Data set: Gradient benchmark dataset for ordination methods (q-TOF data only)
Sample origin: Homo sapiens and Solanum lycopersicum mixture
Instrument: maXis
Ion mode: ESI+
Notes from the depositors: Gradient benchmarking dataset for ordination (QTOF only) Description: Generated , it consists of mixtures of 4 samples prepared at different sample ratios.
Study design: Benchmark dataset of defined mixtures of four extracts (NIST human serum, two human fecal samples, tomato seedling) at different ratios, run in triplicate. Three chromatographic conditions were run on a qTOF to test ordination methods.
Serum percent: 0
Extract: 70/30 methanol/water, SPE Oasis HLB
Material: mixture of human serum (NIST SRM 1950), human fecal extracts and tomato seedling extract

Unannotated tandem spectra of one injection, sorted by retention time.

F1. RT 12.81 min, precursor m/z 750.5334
135.113  66; 151.074  53; 184.069  76; 355.270  49; 358.281  34; 359.287  39; 373.275  100; 495.495  40; 633.435  34; 747.579  67

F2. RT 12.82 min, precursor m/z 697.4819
125.019  10; 250.253  10; 262.251  100; 263.254  13; 280.264  19; 401.265  80; 402.273  19; 500.486  12; 518.489  10; 695.525  26

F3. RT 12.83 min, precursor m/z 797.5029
184.072  60; 386.293  5; 433.231  11; 476.277  9; 519.293  40; 520.297  8; 629.475  7; 794.551  6; 795.567  11; 797.513  100

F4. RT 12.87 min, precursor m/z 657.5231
135.112  13; 175.151  8; 195.136  12; 201.165  17; 215.177  16; 261.186  15; 283.261  9; 339.267  7; 357.278  100; 358.283  32

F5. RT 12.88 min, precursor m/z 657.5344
147.115  6; 149.132  5; 163.146  6; 195.142  5; 201.163  8; 215.180  12; 247.242  8; 261.186  16; 357.278  100; 358.280  20

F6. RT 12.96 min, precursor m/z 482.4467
109.098  7; 196.207  14; 208.206  100; 209.202  13; 224.236  9; 226.214  14; 236.234  22; 252.267  7; 264.268  44; 265.276  14

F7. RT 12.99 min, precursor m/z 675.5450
107.086  7; 121.098  7; 195.141  7; 221.154  14; 261.180  9; 263.200  10; 339.266  12; 357.277  100; 358.283  21; 673.495  9

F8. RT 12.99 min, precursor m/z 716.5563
252.268  24; 253.268  10; 264.267  100; 265.270  18; 282.285  14; 305.174  12; 433.253  8; 518.493  18; 519.495  13; 536.505  11

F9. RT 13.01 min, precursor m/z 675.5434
135.114  6; 215.178  7; 221.151  11; 247.169  9; 261.186  7; 265.251  7; 275.202  8; 339.267  7; 357.278  100; 358.280  28

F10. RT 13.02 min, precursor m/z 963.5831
109.063  50; 599.459  41; 683.372  100; 684.360  60

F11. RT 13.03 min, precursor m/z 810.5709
184.073  100; 185.074  4; 191.146  4; 229.159  4; 321.245  5; 339.269  15; 340.272  6; 492.309  45; 493.315  10; 494.329  5

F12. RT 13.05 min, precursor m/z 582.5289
205.081  3; 252.269  17; 253.269  6; 264.268  100; 265.239  3; 265.276  21; 282.281  14; 283.117  3; 325.154  3; 558.020  9
